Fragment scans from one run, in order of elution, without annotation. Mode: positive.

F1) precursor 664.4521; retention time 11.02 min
mass/charge: 523.4719 524.4755 268.2690 299.2609 525.4774 207.2157 269.2711 225.2281 300.2724
abundance: 100 34 14 9 6 5 4 4 3

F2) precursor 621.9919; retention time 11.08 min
mass/charge: 540.0058 477.9872 393.9705 558.0162 455.9855 475.9931 331.9560 451.2056 413.9812 351.9675
abundance: 100 66 30 28 28 27 21 21 19 19

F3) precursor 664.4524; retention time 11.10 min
mass/charge: 523.4711 524.4752 268.2677 299.2607 525.4833 207.2163 225.2254 95.0956 269.2709 123.1241
abundance: 100 39 13 12 8 5 5 5 4 4

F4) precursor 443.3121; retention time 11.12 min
mass/charge: 441.3212
abundance: 100

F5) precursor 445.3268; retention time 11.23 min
mass/charge: 443.3349 442.3222 109.1112
abundance: 100 6 6

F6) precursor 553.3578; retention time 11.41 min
mass/charge: 313.1864 314.1900 315.1822 263.2061
abundance: 100 16 5 4

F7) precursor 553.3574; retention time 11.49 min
mass/charge: 313.1856 314.1872 315.1812 263.2020 312.1753
abundance: 100 17 8 8 4

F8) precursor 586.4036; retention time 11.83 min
mass/charge: 474.3110 418.2509 475.3143 530.3734 362.1884 531.3796 306.1282 419.2542 476.3130
abundance: 100 32 29 28 13 9 6 6 3

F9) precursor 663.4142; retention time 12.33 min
mass/charge: 495.2663 551.3265 439.2045 496.2697 383.1451 440.2088 552.3353 607.3953 327.0855 384.1512
abundance: 100 49 38 32 17 16 15 13 7 4

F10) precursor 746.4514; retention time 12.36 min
mass/charge: 495.2671 551.3317 607.3946 552.3347 496.2756 439.2103 608.3989 383.1484 663.4603 440.2083
abundance: 100 93 54 32 28 25 21 18 16 11

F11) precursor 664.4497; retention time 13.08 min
mass/charge: 523.4724 524.4768 268.2677 299.2624 525.4790 225.2276
abundance: 100 31 11 11 6 4

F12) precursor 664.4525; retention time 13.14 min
mass/charge: 523.4718 524.4757 299.2631 268.2682 525.4797 225.2276
abundance: 100 30 13 11 6 4

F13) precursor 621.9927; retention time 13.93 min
mass/charge: 540.0052 477.9903 558.0166 393.9736 475.9925 455.9896 413.9770 331.9577 415.9704 289.9492
abundance: 100 55 37 31 23 23 22 21 17 15

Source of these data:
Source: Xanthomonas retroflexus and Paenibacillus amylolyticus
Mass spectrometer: microTOF LC
Time: 24 h
Treatment: co-culture interaction zone
Extract: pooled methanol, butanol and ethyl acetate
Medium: 50% tryptic soy agar
Title: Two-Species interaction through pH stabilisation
